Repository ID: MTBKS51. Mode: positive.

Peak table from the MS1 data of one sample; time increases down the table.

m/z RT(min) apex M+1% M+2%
102.016 5.14 5.5e1 - -
191.137 5.14 3.9e1 - -
158.002 5.15 1.2e2 - -
408.099 5.19 1.0e2 - -
238.089 5.19 9.8e1 - -
439.051 5.19 3.7e1 - -
191.142 5.19 3.3e1 - -
188.109 5.20 1.1e2 - -
400.135 5.20 9.4e1 28 -
204.087 5.20 9.1e1 - -
371.196 5.20 4.2e1 - -
238.093 5.21 9.5e1 - -
438.061 5.21 8.3e1 - -
209.153 5.21 7.4e1 - -
472.148 5.25 4.7e1 - -
502.159 5.26 3.4e1 - -
154.985 5.28 4.1e1 - -
747.291 5.29 7.8e1 47 -
143.041 5.30 3.5e1 - -
839.302 5.33 9.1e1 53 -
823.305 5.33 4.3e1 57 50
647.095 5.34 3.8e1 - -
592.159 5.41 1.2e2 - -
1202.341 5.41 9.3e1 75 -
624.202 5.41 5.4e1 - -
559.124 5.42 3.6e1 - -
207.064 5.43 7.5e1 - -
154.989 5.47 3.9e1 - -
186.954 5.49 7.0e1 - -
610.196 5.50 8.4e1 - -
610.185 5.54 5.6e1 - -
158.002 5.55 1.2e2 - -
182.973 5.57 3.6e1 - -
110.018 5.59 4.1e1 - -
143.038 5.67 3.2e1 - -
576.170 5.67 5.4e1 - -
111.981 5.67 4.6e1 - -
207.155 5.70 4.6e1 - -
102.013 5.71 5.8e1 - -
576.158 5.71 4.8e1 - -
778.298 5.71 4.2e1 48 -
110.017 5.71 3.7e1 - -
777.304 5.72 8.3e1 49 24
141.959 5.72 8.2e1 - -
603.261 5.72 7.0e1 - -
457.196 5.73 4.8e1 - -
207.064 5.73 4.3e1 - -
370.114 5.75 3.6e1 - -
309.221 5.77 4.4e1 - -
111.985 5.81 4.1e1 - -
154.989 5.81 3.8e1 - -
171.989 5.86 3.2e1 - -
575.153 5.87 4.7e1 - -
892.267 5.88 4.6e1 - -
478.109 5.89 7.7e1 29 -
955.194 5.89 6.0e1 - -
380.150 5.89 3.8e1 - -
502.072 5.89 6.8e1 - -
524.117 5.89 6.3e1 - -
420.136 5.89 5.6e1 - -
186.131 5.89 4.1e1 - -
899.209 5.89 3.7e1 54 -
530.032 5.89 3.5e1 - -
170.097 5.89 3.3e1 - -
837.326 5.90 1.1e2 50 -
766.121 5.90 5.5e1 - -
523.120 5.90 4.5e1 - -
891.231 5.90 4.4e1 - -
415.156 5.90 3.7e1 - -
1026.151 5.90 3.3e1 58 -
453.067 5.91 6.6e1 - -
979.159 5.91 3.5e1 - -
535.022 5.91 3.5e1 - -
139.131 5.91 3.4e1 - -
837.322 5.92 1.0e2 52 -
434.066 5.92 9.9e1 28 -
474.147 5.92 4.8e1 - -
436.104 5.92 4.7e1 - -
516.057 5.93 6.1e1 - -
575.163 5.94 4.3e1 - -
467.065 5.94 3.2e1 - -
454.071 5.95 4.9e1 - -
575.152 5.98 3.5e1 - -
325.099 5.99 5.9e1 - -
154.987 6.00 4.0e1 - -
111.984 6.02 3.7e1 - -
154.988 6.05 4.8e1 - -
111.981 6.05 3.9e1 - -
102.012 6.11 5.8e1 - -
575.155 6.15 9.2e1 - -
154.987 6.15 4.2e1 - -
111.987 6.15 3.4e1 - -
823.309 6.19 3.5e1 56 -
111.982 6.20 4.4e1 - -
154.988 6.21 5.0e1 - -
102.015 6.22 5.4e1 - -
525.181 6.33 7.2e1 32 -
596.099 6.33 5.0e1 55 -
154.990 6.34 5.1e1 - -
191.143 6.35 3.6e1 - -
158.002 6.38 1.2e2 - -
112.016 6.47 4.1e1 - -
186.956 6.49 8.8e1 - -
141.957 6.54 6.4e1 11 -
130.967 6.57 1.1e2 10 -
169.979 6.57 3.2e1 - -
154.986 6.59 4.7e1 - -
154.989 6.69 4.2e1 - -
159.966 6.71 3.5e1 - -
186.957 6.77 9.3e1 - -
159.967 6.79 3.4e1 - -
143.041 6.79 3.4e1 - -
186.957 6.87 1.0e2 - -
154.987 6.90 5.5e1 - -
169.976 6.91 3.8e1 - -
158.002 6.92 1.2e2 - -
141.961 6.92 8.2e1 - -
102.013 6.92 5.5e1 - -
154.991 6.95 4.5e1 - -
186.956 7.09 9.7e1 - -
102.015 7.14 5.8e1 - -
154.988 7.15 4.8e1 - -
169.979 7.16 3.6e1 - -
163.038 7.17 3.3e1 - -
182.979 7.18 3.6e1 - -
186.956 7.19 1.0e2 - -
111.982 7.20 5.0e1 - -
169.976 7.32 4.1e1 - -
141.960 7.54 8.3e1 - -
111.984 7.54 4.4e1 - -
111.982 7.64 4.3e1 - -
159.966 7.64 3.5e1 - -
102.014 7.65 5.0e1 - -
154.990 7.69 4.6e1 - -
130.008 7.69 8.4e1 - -
182.972 7.77 3.4e1 - -
111.983 7.81 4.1e1 - -
154.987 7.82 4.5e1 - -
154.986 7.85 5.0e1 - -
156.969 7.86 3.5e1 - -
111.984 7.90 3.5e1 - -
111.982 7.93 4.6e1 - -
159.964 7.94 3.4e1 - -
518.093 7.96 4.8e1 - -
102.012 7.97 4.0e1 - -
335.057 7.97 3.4e1 - -
482.210 7.97 7.0e1 36 -
317.042 7.97 3.3e1 - -
169.978 8.06 3.6e1 - -
228.195 8.18 5.5e1 - -
130.008 8.20 8.2e1 - -
156.966 8.20 3.3e1 - -
154.988 8.21 5.5e1 - -
111.984 8.22 4.5e1 - -
186.956 8.23 1.1e2 10 -
228.192 8.23 6.6e1 - -
182.977 8.30 3.5e1 - -
102.014 8.35 4.6e1 - -
130.967 8.41 1.0e2 - -
228.194 8.42 3.9e1 - -
128.951 8.51 9.4e1 - -
169.978 8.57 3.4e1 - -
128.952 8.64 8.5e1 - -
186.958 8.65 1.0e2 - -
156.972 8.65 3.3e1 - -
139.989 8.67 3.4e1 - -
186.957 8.79 1.0e2 - -
154.990 8.82 4.6e1 - -
115.963 8.84 3.2e1 - -
675.238 8.85 3.5e1 - -
111.985 8.87 4.7e1 - -
102.013 8.90 4.6e1 - -
474.233 8.92 1.2e2 35 -
369.161 8.92 6.6e1 - -
487.089 8.92 4.5e1 - -
121.065 8.93 1.2e2 14 -
432.227 8.93 1.2e2 33 -
486.084 8.93 8.0e1 - -
466.213 8.93 7.7e1 38 -
409.150 8.93 7.0e1 - -
425.126 8.93 6.9e1 - -
281.101 8.93 6.1e1 - -
267.116 8.94 1.0e2 - -
466.208 8.94 8.8e1 33 -
281.096 8.94 6.6e1 - -
488.252 8.95 3.4e1 - -
159.966 8.96 3.2e1 - -
141.958 8.98 6.7e1 - -
159.962 8.98 3.5e1 - -
186.959 9.01 8.9e1 - -
425.123 9.11 3.6e1 - -
141.959 9.12 7.0e1 - -
121.064 9.13 4.5e1 - -
169.978 9.14 4.2e1 - -
474.235 9.22 6.3e1 36 -
154.990 9.22 4.1e1 - -
182.980 9.23 4.0e1 - -
267.118 9.23 5.0e1 - -
288.287 9.25 3.9e1 - -
156.969 9.26 3.8e1 - -
141.961 9.27 7.4e1 - -
389.175 9.27 3.4e1 - -
171.993 9.28 3.3e1 - -
242.281 9.28 8.8e1 - -
111.983 9.29 3.8e1 - -
169.978 9.34 3.8e1 - -
432.224 9.37 7.7e1 - -
389.178 9.37 3.9e1 - -
102.013 9.38 4.3e1 9 -
267.119 9.39 4.2e1 - -
404.191 9.41 6.1e1 - -
139.990 9.42 3.2e1 - -
139.987 9.43 3.4e1 - -
242.282 9.45 4.8e1 - -
182.974 9.47 4.9e1 - -
156.970 9.50 3.3e1 - -
182.980 9.53 3.9e1 - -
184.980 9.53 3.6e1 - -
159.966 9.58 3.3e1 - -
141.959 9.60 6.9e1 - -
141.962 9.69 6.7e1 - -
128.951 9.76 7.4e1 - -
141.960 9.77 7.7e1 - -
111.982 9.83 4.1e1 - -
115.966 9.88 3.8e1 - -
111.983 9.96 3.6e1 - -
191.176 10.00 3.3e1 - -
191.178 10.03 3.7e1 - -
346.289 10.04 9.1e1 - -
135.116 10.05 3.8e1 - -
182.970 10.07 4.1e1 - -
102.013 10.08 3.3e1 - -
184.981 10.21 3.9e1 - -
154.990 10.24 4.6e1 - -
182.984 10.28 3.2e1 - -
346.286 10.29 4.9e1 - -
354.274 10.30 4.7e1 - -
154.988 10.31 4.5e1 - -
149.953 10.38 3.4e1 - -
139.988 10.40 4.2e1 - -
130.967 10.44 6.8e1 - -
102.012 10.52 3.3e1 - -
354.276 10.58 3.3e1 - -
111.983 10.58 3.3e1 - -
154.993 10.68 3.5e1 - -
186.959 10.76 9.1e1 - -
141.960 10.80 6.9e1 - -
154.992 10.81 3.9e1 - -
184.984 10.82 3.9e1 - -
186.958 10.91 7.5e1 - -
154.987 10.98 4.4e1 - -
184.984 10.99 4.1e1 - -
110.018 11.02 6.2e1 - -
130.967 11.04 5.3e1 - -
139.987 11.06 5.0e1 - -
154.989 11.09 4.1e1 - -
128.953 11.11 5.5e1 - -
186.957 11.16 7.5e1 - -
149.954 11.31 3.3e1 - -
154.989 11.32 4.0e1 - -
128.951 11.41 4.5e1 - -
141.963 11.42 5.4e1 - -
115.965 11.42 3.2e1 - -
141.958 11.49 6.0e1 - -
141.982 11.50 3.6e1 - -
184.984 11.51 4.7e1 - -
186.959 11.54 7.3e1 - -
184.988 11.63 4.9e1 - -
141.962 11.64 5.4e1 - -
141.959 11.68 5.7e1 - -
186.962 11.69 7.3e1 - -
182.967 11.70 3.6e1 - -
616.448 11.70 3.2e1 - -
396.328 11.75 4.1e1 - -
154.990 11.75 4.0e1 - -
128.951 11.76 3.8e1 - -
149.952 11.79 3.9e1 - -
572.420 11.80 7.5e1 34 -
291.249 11.80 3.3e1 - -
616.446 11.81 5.4e1 - -
441.351 11.81 3.6e1 - -
485.368 11.82 3.5e1 - -
542.407 11.84 4.3e1 - -
529.396 11.84 3.5e1 - -
498.379 11.85 4.3e1 - -
184.984 11.86 5.5e1 - -
379.298 11.86 5.6e1 - -
410.336 11.87 5.4e1 - -
335.271 11.88 7.1e1 - -
366.313 11.88 5.2e1 - -
115.965 11.88 3.4e1 - -
141.959 11.91 4.4e1 - -
149.952 11.92 3.7e1 - -
529.395 11.92 3.2e1 - -
128.952 11.94 4.9e1 - -
141.963 11.95 6.9e1 - -
485.377 11.95 4.6e1 - -
498.386 11.97 5.4e1 - -
186.957 11.97 5.1e1 - -
572.423 12.00 7.8e1 - -
423.316 12.02 3.5e1 - -
498.379 12.03 5.4e1 - -
401.282 12.05 3.6e1 - -
182.968 12.07 5.1e1 - -
542.409 12.08 4.7e1 - -
396.323 12.09 6.6e1 - -
141.958 12.11 5.0e1 - -
115.965 12.12 3.9e1 - -
586.431 12.12 3.5e1 - -
143.960 12.12 3.2e1 - -
141.961 12.13 6.6e1 - -
528.394 12.13 1.2e2 - -
182.964 12.16 4.3e1 - -
380.322 12.18 3.6e1 - -
498.382 12.19 6.2e1 30 -
454.359 12.20 8.7e1 - -
529.406 12.21 3.7e1 - -
572.417 12.22 7.3e1 - -
143.961 12.26 4.3e1 - -
141.984 12.26 3.8e1 - -
529.394 12.27 4.2e1 - -
498.384 12.30 5.7e1 36 10
485.373 12.30 4.3e1 - -
154.977 12.30 3.4e1 - -
379.294 12.31 6.1e1 - -
556.426 12.31 3.5e1 - -
410.336 12.32 7.1e1 - -
440.346 12.33 1.1e2 33 7
454.362 12.34 6.7e1 - -
379.299 12.34 5.2e1 - -
149.024 12.35 8.6e1 - -
401.278 12.36 4.4e1 35 -
141.959 12.37 5.8e1 - -
423.323 12.38 3.6e1 - -
454.359 12.39 6.7e1 - -
186.967 12.39 6.3e1 - -
380.321 12.41 3.3e1 - -
556.414 12.42 4.5e1 - -
149.023 12.44 1.0e2 10 -
158.003 12.44 7.5e1 - -
184.986 12.44 6.8e1 12 -
149.951 12.44 3.5e1 - -
600.445 12.44 3.4e1 - -
396.321 12.49 4.3e1 - -
139.988 12.51 7.2e1 - -
512.394 12.52 4.7e1 - -
335.276 12.52 4.7e1 - -
556.423 12.52 4.4e1 - -
410.339 12.52 4.5e1 30 -
572.426 12.54 3.3e1 - -
149.954 12.54 3.3e1 - -
572.413 12.55 3.7e1 - -
410.334 12.57 4.4e1 - -
440.346 12.57 6.1e1 - -
279.152 12.57 3.4e1 - -
205.083 12.58 3.3e1 - -
130.006 12.60 5.4e1 - -
182.966 12.61 5.3e1 - -
279.159 12.61 3.6e1 - -
186.966 12.63 5.9e1 - -
396.322 12.66 3.7e1 32 -
556.425 12.67 5.0e1 - -
454.363 12.67 4.7e1 - -
600.439 12.67 3.6e1 42 -
154.978 12.68 3.9e1 - -
528.390 12.70 5.3e1 - -
512.399 12.72 6.1e1 - -
140.998 12.72 4.0e1 - -
556.414 12.73 4.4e1 49 -
101.070 12.74 5.1e1 - -
165.986 12.74 3.2e1 - -
468.376 12.75 4.9e1 - -
141.956 12.75 4.5e1 - -
279.150 12.76 3.7e1 - -
528.398 12.79 5.5e1 - -
410.343 12.79 4.0e1 - -
468.371 12.79 4.3e1 - -
279.156 12.79 3.6e1 22 -
113.966 12.80 3.9e1 - -
154.966 12.82 3.4e1 - -
335.273 12.83 3.4e1 - -
184.984 12.84 8.4e1 - -
182.966 12.87 6.6e1 - -
528.392 12.87 5.4e1 - -
454.357 12.87 4.3e1 - -
396.331 12.89 3.4e1 - -
186.971 12.91 6.5e1 - -
335.268 12.93 3.3e1 - -
184.984 12.94 8.7e1 - -
556.421 12.94 4.4e1 - -
149.951 12.95 3.6e1 - -
113.966 12.95 3.4e1 - -
512.395 12.95 5.5e1 - -
468.368 12.96 5.6e1 - -
410.336 12.96 3.8e1 - -
528.393 12.98 4.9e1 - -
182.962 12.99 7.0e1 - -
335.273 12.99 3.3e1 - -
570.441 13.01 4.1e1 - -
528.397 13.06 5.6e1 - -
